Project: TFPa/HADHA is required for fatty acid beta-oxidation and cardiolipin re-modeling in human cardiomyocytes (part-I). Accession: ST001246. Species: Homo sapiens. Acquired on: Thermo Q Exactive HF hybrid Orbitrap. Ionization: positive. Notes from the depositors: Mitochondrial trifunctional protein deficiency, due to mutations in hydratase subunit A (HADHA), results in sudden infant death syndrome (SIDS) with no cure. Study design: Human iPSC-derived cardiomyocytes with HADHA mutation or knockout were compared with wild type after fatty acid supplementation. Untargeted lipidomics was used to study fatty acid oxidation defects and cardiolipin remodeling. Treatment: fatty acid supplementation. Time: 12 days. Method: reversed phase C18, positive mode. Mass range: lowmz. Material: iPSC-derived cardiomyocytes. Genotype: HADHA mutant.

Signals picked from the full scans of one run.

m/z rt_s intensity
214.0332 197 2.4e5
458.3955 197 2.2e5
458.4205 197 3.8e5
135.0838 197 3.7e5
269.2263 198 2.4e5
628.1948 198 2.6e6
132.1383 198 4.3e5
129.1022 199 4.6e5
214.0740 199 3.6e5
214.1086 199 2.4e5
163.1328 201 3.2e6
160.0228 202 3.3e5
725.5204 202 3.0e5
259.1472 202 2.6e5
323.1964 202 2.5e5
256.2270 202 1.8e6
459.4152 202 9.1e5
272.2221 202 6.3e5
254.2113 202 4.8e5
703.5075 202 4.7e5
501.4625 202 3.2e5
298.2742 202 3.0e5
681.4943 203 5.1e5
226.2167 203 2.2e5
659.4811 204 6.5e5
637.4680 204 7.9e5
471.2249 205 7.6e5
450.3320 205 2.5e5
429.2400 205 2.7e6
167.0338 205 1.6e6
450.3576 205 1.5e6
798.5879 205 1.4e6
209.0807 205 1.2e6
454.2926 205 1.1e6
191.0702 205 1.1e6
615.4549 205 1.1e6
261.1483 205 6.8e5
121.0284 205 6.6e5
422.3260 205 4.0e5
481.2534 205 3.7e5
190.0497 205 3.3e5
490.4252 205 2.9e6
691.4183 205 1.1e6
593.4417 206 1.0e6
371.3154 206 1.2e6
416.3732 206 3.5e5
571.4288 207 1.1e6
388.3422 207 4.9e5
429.3727 207 2.2e5
636.4601 208 1.6e6
368.4250 208 1.3e6
549.4159 208 9.5e5
568.1917 208 8.6e5
425.4465 208 3.4e5
360.3237 208 2.2e5
383.3997 208 2.1e5
216.9227 208 4.7e5
527.4028 209 8.1e5
395.3132 209 5.2e5
458.4204 209 4.8e5
130.1629 209 3.1e5
510.4513 209 2.4e5
505.3894 210 4.8e5
381.2977 210 4.4e5
388.3936 210 2.2e5
483.3780 210 4.4e5
317.1149 210 3.4e5
211.1935 211 2.9e5
225.2092 211 2.4e5
164.9205 211 2.3e5
409.3788 211 4.5e5
461.3634 211 3.1e5
164.9299 212 2.5e5
198.1766 212 2.6e5
364.3574 213 1.3e6
214.1017 213 9.4e5
236.0733 213 7.3e5
214.1053 213 3.9e5
170.0964 213 2.6e5
214.0705 213 2.5e5
259.1473 213 2.5e5
367.3181 214 4.3e5
736.4467 214 2.7e5
458.4204 214 2.3e5
643.2923 215 3.0e6
722.4310 215 2.4e6
665.3481 215 6.6e5
571.3969 215 4.3e5
694.3997 215 4.2e5
659.2664 215 2.4e5
679.3636 215 2.3e5
684.4965 216 2.2e6
135.0838 216 4.0e5
130.1613 216 3.3e5
350.2542 217 2.9e5
371.2402 217 2.7e5
706.4781 217 2.6e5
480.3956 217 2.3e5
129.1022 218 6.4e5
550.3925 218 3.6e5
383.3993 218 3.2e6
697.6584 218 1.7e6
382.3791 218 1.5e6
459.3020 218 6.3e5
425.4466 218 5.0e5
398.3737 218 4.0e5
504.3600 218 3.1e5
476.3287 219 1.1e6
546.4068 219 7.5e5
321.3149 219 7.2e5
640.4336 219 6.5e5
355.3678 219 6.4e5
180.1594 219 4.3e5
226.9512 219 3.8e5
376.2975 219 3.4e5
168.9159 219 3.3e5
560.4227 219 3.0e5
439.4616 219 2.9e5
662.4151 219 2.3e5
673.5280 219 2.2e5
131.1628 219 1.4e6
660.4956 219 4.0e5
774.5636 220 2.3e5
702.2137 221 1.5e6
429.3725 221 2.9e5
461.3625 221 2.9e5
472.1129 222 1.3e6
474.1101 222 7.3e5
473.1005 222 4.0e5
471.1051 222 8.8e5
860.5431 222 2.4e5
135.0837 223 4.3e5
317.1148 223 3.3e5
409.3287 223 1.2e6
228.1048 224 3.3e5
441.2973 225 1.2e6
385.2733 225 2.3e5
429.2401 225 2.2e5
676.4907 227 2.3e5
419.3154 228 2.1e6
464.3732 228 1.2e6
836.5437 228 8.7e5
841.4991 228 5.4e5
863.4806 228 3.8e5
819.5161 228 2.4e5
506.4204 228 7.1e5
135.0837 228 3.7e5
214.1086 229 2.1e5
465.3767 229 3.9e5
750.5642 229 2.5e5
507.4235 229 2.3e5
311.2581 229 2.1e5
817.4991 230 1.1e6
195.1573 230 2.9e5
323.1965 230 2.8e5
195.1226 230 2.1e5
812.5439 231 1.5e6
361.2736 231 9.5e5
719.5701 231 8.2e5
839.4807 231 6.2e5
795.5169 231 5.5e5
582.3942 231 3.6e5
553.4073 231 2.2e5
125.1074 232 2.9e5
838.5582 232 2.9e5
258.0975 232 2.3e5
726.5069 233 3.6e5
520.4361 233 3.0e5
788.5438 233 2.3e6
793.4990 233 1.4e6
776.5797 233 1.1e6
771.5166 233 8.5e5
642.2104 233 7.8e5
815.4810 233 7.3e5
447.3831 233 4.6e5
200.0737 233 4.5e5
798.5632 233 4.2e5
774.5635 233 3.3e5
130.1612 234 3.8e5
216.0944 234 6.9e5
187.0615 234 5.8e5
259.1473 234 2.9e5
139.1230 235 3.2e5
934.6404 235 5.1e5
939.5953 235 4.1e5
962.6691 235 2.6e5
636.4963 236 1.9e6
1191.6962 236 3.1e5
214.0690 236 2.4e5
1169.7140 237 4.8e5
214.0992 238 6.4e5
752.5222 238 5.8e5
194.1540 238 1.9e6
433.3310 238 5.1e5
862.5590 238 3.1e5
366.3730 239 2.2e6
187.0575 239 3.8e5
762.5277 239 3.2e5
455.3130 239 2.5e5
767.4831 239 2.4e5
453.4777 239 2.8e5
726.5063 239 2.3e5
717.5543 240 3.5e5
338.2326 240 2.4e5
211.1935 240 3.0e5
662.5120 241 5.8e5
337.2737 241 5.2e5
814.5592 241 5.0e5
592.4336 241 3.9e5
819.5150 241 3.6e5
363.2893 241 3.5e5
387.2892 241 2.6e5
325.2203 242 1.2e6
797.5322 242 2.4e5
130.1614 243 2.8e5
1175.7020 243 2.1e6
697.5256 243 2.1e6
712.5277 243 1.5e6
838.5593 243 8.7e5
778.5382 243 8.3e5
700.5726 243 6.5e5
1197.6839 243 4.2e5
828.5538 243 3.3e5
821.5315 243 2.8e5
1135.7102 243 2.5e5
385.2733 243 2.4e5
722.5338 244 4.3e5
843.5147 244 4.0e5
750.5647 244 2.4e5
724.4892 245 2.4e5
702.5070 245 2.4e6
776.2323 245 8.9e5
135.0837 245 3.9e5
188.0547 246 3.9e5
864.5749 246 3.2e5
869.5300 246 2.2e5
621.3101 246 2.4e5
216.9227 246 2.3e5
225.2092 247 2.7e5
740.5470 247 5.0e5
741.5497 247 3.9e5
698.4994 247 3.4e5
670.4677 248 1.9e6
340.3573 249 1.3e6
214.0800 249 1.1e6
214.0739 249 4.6e5
435.3597 249 3.6e5
769.4987 249 3.5e5
747.5166 249 3.4e5
311.2581 249 3.1e5
175.3865 249 2.6e5
142.0039 249 2.1e5
764.5432 250 4.6e5
313.2735 250 2.5e5
814.5593 250 3.2e6
361.2736 250 1.8e6
819.5146 250 1.7e6
797.5326 250 1.2e6
700.4894 250 1.1e6
841.4973 250 5.5e5
842.5871 250 2.9e5
900.5601 250 2.4e5
366.3730 250 2.4e6
538.3680 250 6.7e5
840.5749 250 5.1e5
719.5696 250 4.0e5
463.3784 250 3.7e5
800.5198 250 3.3e5
389.3051 250 2.9e5
845.5304 250 2.9e5
393.2902 250 2.8e5
480.4034 250 2.6e5
279.1409 250 2.1e5
279.1523 251 4.2e5
800.5801 251 2.3e5
788.5445 251 4.4e5
130.1612 251 3.3e5
530.4775 251 2.9e5
793.4989 251 2.4e5
457.3887 252 1.5e6
495.3447 252 1.2e6
544.4936 252 7.2e5
558.5090 252 7.0e5
537.3292 252 4.5e5
547.3583 252 3.8e5
501.4265 252 2.5e5
387.2895 252 2.3e5
367.3358 252 5.2e5
371.2404 252 2.5e5
823.5483 252 2.2e5
236.1675 253 1.0e6
300.1444 253 5.4e5
925.7471 253 1.1e6
124.0870 253 3.5e5
469.3651 254 3.0e6
366.2638 254 2.4e6
492.4408 254 2.2e6
817.4961 254 1.2e6
447.3467 254 1.0e6
448.3907 254 7.9e5
818.5904 254 4.7e5
548.5037 254 3.1e5
926.5744 254 3.0e5
265.1435 254 2.9e5
534.4878 254 2.6e5
649.5191 254 2.6e5
808.5117 254 2.5e5
283.2744 254 2.4e5
427.3780 255 4.8e5
444.4045 255 4.5e5
383.3306 255 3.5e5
784.5848 255 3.1e5
472.4359 255 2.3e5
726.5043 255 9.1e5
750.5042 255 5.0e5
854.5694 256 1.4e6
903.4978 256 5.5e5
826.5419 256 3.1e5
700.5273 256 2.6e5
677.5593 256 1.5e6
748.5491 256 1.2e6
798.5693 256 4.3e5
549.4880 256 4.1e5
881.5149 257 3.1e6
804.5534 257 2.1e6
734.5697 257 9.5e5
772.5479 257 3.4e5
776.5200 257 2.3e6
188.6310 257 7.8e5
447.3831 257 7.1e5
188.6364 257 5.1e5
188.8817 257 3.6e5
131.1627 258 1.6e6
760.5844 258 2.5e5
176.1273 259 3.6e5
714.5425 259 2.4e5
726.5429 259 6.8e5
929.5118 259 4.4e5
923.4986 259 2.1e5
857.5150 260 4.3e5
908.5334 260 1.8e6
774.5646 260 1.3e6
930.6044 260 6.8e5
445.3674 260 3.2e5
788.5581 260 2.6e5
159.0303 261 4.9e5
868.6050 261 3.6e5
844.6067 261 3.4e5
225.6397 261 2.3e5
339.2891 262 2.7e6
840.5741 262 2.2e6
852.5587 262 2.1e6
816.5748 262 1.8e6
182.6310 262 1.7e6
784.5118 262 1.5e6
716.5219 262 1.3e6
363.2890 262 1.2e6
182.6363 262 1.2e6
184.0732 262 1.1e6
742.5382 262 1.1e6
835.5327 262 1.0e6
387.2889 262 9.5e5
195.1348 262 9.2e5
182.8818 262 8.0e5
206.0893 262 7.4e5
823.5471 262 6.1e5
195.1405 262 5.6e5
182.8870 262 5.4e5
799.5475 262 5.3e5
798.5636 262 4.9e5
195.3857 262 4.3e5
845.5304 262 4.2e5
784.5692 262 4.1e5
821.5309 262 4.1e5
651.5349 262 3.7e5
1024.6759 262 3.7e5
195.3913 262 2.9e5
749.5518 262 2.9e5
972.6518 262 2.7e5
894.9990 262 2.5e5
464.4093 262 2.4e5
747.6012 262 2.7e6
159.0110 262 5.9e5
734.4964 262 4.8e5
928.5898 262 4.7e5
805.5546 262 3.0e5
736.5833 262 2.7e5
826.5946 262 2.1e5
192.1383 262 3.7e5
716.2293 263 5.8e5
141.0004 264 2.9e6
214.0775 264 1.1e6
279.1522 264 3.7e5
214.0705 264 2.9e5
352.2481 265 4.6e5
883.5306 265 8.1e5
861.5485 265 7.9e5
135.0837 265 4.4e5
856.5848 265 2.8e6
601.5188 265 2.2e6
